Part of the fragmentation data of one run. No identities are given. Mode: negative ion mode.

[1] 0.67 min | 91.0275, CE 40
mzs: [52.3924, 65.0134, 80.0892, 80.2138, 91.0276]
intensities: [4, 6, 4, 5, 100]

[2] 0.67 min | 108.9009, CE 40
mzs: [78.9577, 108.9012]
intensities: [57, 100]

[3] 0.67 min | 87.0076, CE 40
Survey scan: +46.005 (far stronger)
mzs: [60.9923, 71.0127, 72.9919, 83.9327, 87.0077]
intensities: [3, 100, 9, 3, 89]

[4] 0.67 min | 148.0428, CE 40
mzs: [65.4379, 89.0232, 90.0266]
intensities: [5, 100, 12]

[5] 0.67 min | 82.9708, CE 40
mzs: [50.8146, 58.0854, 62.8673, 77.4342]
intensities: [92, 86, 93, 100]

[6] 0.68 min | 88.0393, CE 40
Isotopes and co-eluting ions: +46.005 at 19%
mzs: [71.0128, 72.0162, 72.9922, 88.0393]
intensities: [100, 3, 9, 12]

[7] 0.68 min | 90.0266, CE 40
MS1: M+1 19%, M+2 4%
mzs: [52.0629, 65.0131, 72.0160, 88.0109, 90.0266]
intensities: [1, 1, 3, 2, 100]

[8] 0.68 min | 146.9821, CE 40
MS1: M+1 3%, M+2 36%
mzs: [53.9074, 89.0233, 90.0267, 92.9584, 144.9542]
intensities: [1, 100, 3, 3, 7]

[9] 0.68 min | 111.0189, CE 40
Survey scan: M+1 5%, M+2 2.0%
mzs: [68.9949, 78.9581, 111.0189]
intensities: [2, 6, 100]

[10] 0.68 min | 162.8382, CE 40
mzs: [78.9577, 79.0395, 89.0233, 90.0259, 96.9685, 104.0342, 128.0331, 147.0453, 162.8383]
intensities: [2, 1, 60, 2, 4, 2, 1, 4, 100]

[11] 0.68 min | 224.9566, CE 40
mzs: [78.9579, 89.0234, 92.9272, 96.9566, 96.9693, 135.0308, 151.0247, 154.9144, 155.8588, 168.0272, 188.8640]
intensities: [31, 100, 13, 14, 73, 25, 8, 16, 9, 34, 9]

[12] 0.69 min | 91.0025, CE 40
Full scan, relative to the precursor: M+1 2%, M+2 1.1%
mzs: [91.0276]
intensities: [100]

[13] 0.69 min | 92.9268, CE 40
mzs: [92.9269]
intensities: [100]

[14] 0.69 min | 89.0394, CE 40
mzs: [71.0127, 87.0076]
intensities: [100, 81]

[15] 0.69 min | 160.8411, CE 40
mzs: [74.0230, 89.0233, 94.9558, 104.0340, 160.8412]
intensities: [3, 19, 1, 2, 100]

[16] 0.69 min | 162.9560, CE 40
mzs: [74.9488, 78.9579, 89.0233, 96.9680, 128.0330, 147.0445]
intensities: [2, 4, 100, 8, 2, 6]

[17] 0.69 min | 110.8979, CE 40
mzs: [80.0710, 110.8981]
intensities: [46, 100]

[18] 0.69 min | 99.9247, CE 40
mzs: [53.4078, 63.5173, 67.5463, 99.9247]
intensities: [3, 3, 3, 100]

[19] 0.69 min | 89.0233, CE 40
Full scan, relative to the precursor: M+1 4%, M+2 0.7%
mzs: [71.0127, 87.0076, 89.0233]
intensities: [3, 2, 100]

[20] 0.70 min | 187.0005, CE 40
mzs: [71.0124, 78.9579, 88.0389, 96.9685, 96.9888, 100.9322, 115.0196, 115.9190, 116.0232, 128.0334, 131.0449, 148.9675, 151.0249]
intensities: [4, 19, 1, 57, 1, 1, 100, 1, 4, 2, 2, 2, 4]

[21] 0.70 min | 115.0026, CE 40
mzs: [71.0126, 73.0283, 74.0239, 97.9308, 99.0081, 99.9246, 99.9470]
intensities: [6, 78, 4, 4, 10, 100, 5]

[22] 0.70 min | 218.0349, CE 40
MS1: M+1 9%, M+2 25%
mzs: [78.9580, 89.0227, 129.8657, 145.0595, 168.0177, 168.0430]
intensities: [100, 30, 23, 11, 9, 94]

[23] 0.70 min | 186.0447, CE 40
mzs: [71.0125, 78.9581, 96.9685, 96.9892, 101.0695, 114.0232, 115.0197, 116.0234, 128.0346, 143.0508, 148.9664, 151.0249, 154.8739, 186.0448]
intensities: [4, 22, 65, 2, 1, 26, 100, 2, 7, 1, 2, 4, 1, 45]

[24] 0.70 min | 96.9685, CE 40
mzs: [78.9579, 96.9691]
intensities: [100, 16]

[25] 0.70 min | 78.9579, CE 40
mzs: [78.9178, 78.9579]
intensities: [1, 100]

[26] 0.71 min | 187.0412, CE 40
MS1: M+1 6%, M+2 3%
mzs: [71.0128, 78.9580, 88.0399, 96.9685, 100.9323, 115.0197, 116.0229, 128.0347, 131.0462, 143.0522, 148.9676, 150.9633, 151.0247, 187.0413]
intensities: [2, 12, 1, 35, 1, 57, 2, 1, 1, 1, 1, 1, 3, 100]

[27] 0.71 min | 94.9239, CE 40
mzs: [78.9580, 94.9239]
intensities: [100, 2]

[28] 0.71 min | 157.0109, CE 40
mzs: [78.9579, 83.0612, 89.0233, 90.0270, 90.9352, 96.9690, 98.9728, 113.0344, 122.8923, 125.8723, 129.0044, 138.9145]
intensities: [51, 3, 79, 3, 2, 100, 4, 5, 5, 21, 12, 18]

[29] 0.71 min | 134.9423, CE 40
mzs: [65.0135, 66.0085, 78.9578, 92.0026, 92.0243, 93.0282, 99.9248, 133.0141]
intensities: [5, 1, 2, 1, 100, 4, 3, 3]

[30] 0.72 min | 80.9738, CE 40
mzs: [57.5885]
intensities: [100]

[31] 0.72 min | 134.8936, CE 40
mzs: [65.0135, 66.0088, 78.9580, 92.0243, 92.0458, 93.0289, 99.9246, 133.0144, 134.8936]
intensities: [5, 2, 2, 100, 2, 4, 2, 3, 61]

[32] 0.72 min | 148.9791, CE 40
mzs: [89.0233, 108.0192, 126.0297, 146.9522]
intensities: [20, 100, 5, 3]

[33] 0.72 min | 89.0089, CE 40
mzs: [71.0127, 87.0076]
intensities: [100, 89]

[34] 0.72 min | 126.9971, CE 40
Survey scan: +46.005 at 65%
mzs: [66.2646, 80.3499, 82.0287]
intensities: [75, 71, 100]

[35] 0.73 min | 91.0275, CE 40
mzs: [65.0132, 66.3298, 91.0275]
intensities: [4, 4, 100]

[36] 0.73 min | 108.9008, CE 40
mzs: [57.8501, 77.3422, 77.6376, 78.9583, 94.5830, 98.7974, 108.9005]
intensities: [33, 36, 33, 53, 30, 31, 100]

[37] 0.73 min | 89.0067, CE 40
mzs: [71.0127, 87.0078]
intensities: [100, 80]

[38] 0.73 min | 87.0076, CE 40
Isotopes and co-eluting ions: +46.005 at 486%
mzs: [71.0127, 72.9920, 80.0673, 87.0076]
intensities: [100, 8, 2, 91]

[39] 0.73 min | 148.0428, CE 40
mzs: [66.8953, 89.0232, 90.0269, 94.9561, 100.0265]
intensities: [5, 100, 12, 5, 5]

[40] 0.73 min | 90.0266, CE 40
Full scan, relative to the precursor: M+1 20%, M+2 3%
mzs: [72.0162, 75.9151, 87.0718, 88.0111, 90.0267]
intensities: [3, 1, 1, 2, 100]

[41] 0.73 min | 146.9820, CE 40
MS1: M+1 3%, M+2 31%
mzs: [89.0233, 90.0262, 92.9586, 102.0542, 112.1327, 129.0172, 144.9544]
intensities: [100, 4, 2, 2, 2, 4, 8]

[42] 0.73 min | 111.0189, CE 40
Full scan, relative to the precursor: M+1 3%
mzs: [70.0289, 78.9579, 79.9810, 111.0188]
intensities: [2, 4, 2, 100]

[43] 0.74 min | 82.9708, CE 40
mzs: [55.2757, 60.4325]
intensities: [74, 100]

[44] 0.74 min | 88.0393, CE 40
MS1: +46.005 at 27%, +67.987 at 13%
mzs: [71.0127, 72.0157, 72.9919, 88.0387]
intensities: [100, 3, 9, 9]

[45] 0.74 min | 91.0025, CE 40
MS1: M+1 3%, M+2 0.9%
mzs: [63.6241, 65.0133, 76.3459]
intensities: [47, 100, 59]

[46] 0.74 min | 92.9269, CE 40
mzs: [55.6465, 69.7379, 80.1428, 92.9269]
intensities: [2, 3, 3, 100]

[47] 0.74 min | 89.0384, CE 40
mzs: [71.0127, 87.0075]
intensities: [100, 79]

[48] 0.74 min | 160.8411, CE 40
mzs: [74.0232, 89.0233, 160.8412]
intensities: [2, 24, 100]

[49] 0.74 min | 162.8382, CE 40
mzs: [89.0233, 90.0265, 96.9687, 147.0441, 162.8382]
intensities: [75, 2, 3, 3, 100]

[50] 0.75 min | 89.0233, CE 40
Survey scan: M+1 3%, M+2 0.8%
mzs: [71.0127, 87.0076, 89.0233]
intensities: [3, 2, 100]

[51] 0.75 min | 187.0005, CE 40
mzs: [71.0128, 78.9579, 96.9685, 114.0228, 115.0197, 116.0236, 128.0338, 143.0509, 151.0254]
intensities: [4, 13, 36, 1, 100, 3, 2, 1, 3]

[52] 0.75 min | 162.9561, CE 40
mzs: [89.0232, 90.0267, 96.9682, 128.0339, 147.0450]
intensities: [100, 2, 3, 5, 5]

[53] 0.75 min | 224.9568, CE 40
mzs: [78.9579, 82.9948, 89.0231, 92.9261, 96.9561, 96.9696, 135.0300, 139.1343, 151.0241, 154.9152, 168.0275, 188.8632]
intensities: [36, 5, 100, 16, 9, 63, 66, 6, 13, 6, 8, 8]

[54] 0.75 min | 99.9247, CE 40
mzs: [75.1752, 92.3582, 94.0252, 99.9247]
intensities: [2, 3, 2, 100]

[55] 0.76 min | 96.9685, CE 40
mzs: [78.9579, 96.9691]
intensities: [100, 17]

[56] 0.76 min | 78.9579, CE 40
mzs: [78.9176, 78.9364, 78.9579, 78.9798]
intensities: [1, 1, 100, 1]

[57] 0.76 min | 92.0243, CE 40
mzs: [53.8966, 65.0136, 92.0240]
intensities: [7, 19, 100]

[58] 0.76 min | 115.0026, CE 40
mzs: [51.0556, 56.0182, 71.0125, 73.0283, 80.0871, 86.9747, 94.9203, 97.9299, 99.0074, 99.9247]
intensities: [3, 3, 5, 100, 3, 3, 3, 4, 10, 85]

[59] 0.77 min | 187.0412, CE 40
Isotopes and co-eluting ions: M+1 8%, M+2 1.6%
mzs: [71.0127, 78.9579, 96.9685, 115.0197, 115.9190, 116.0240, 128.0347, 151.0252, 187.0413]
intensities: [2, 7, 19, 56, 1, 2, 1, 2, 100]

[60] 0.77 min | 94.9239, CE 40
mzs: [78.9580, 94.9238]
intensities: [100, 2]

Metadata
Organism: Homo sapiens
MS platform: Thermo Q Exactive HF-X Orbitrap
Strain: SNU-668 Erastin-resistant
Method: negative ion mode
Genotype: non-targeting control shRNA
Material: gastric cancer cells
Sample: treatment: Control; sample source: NC2
Study: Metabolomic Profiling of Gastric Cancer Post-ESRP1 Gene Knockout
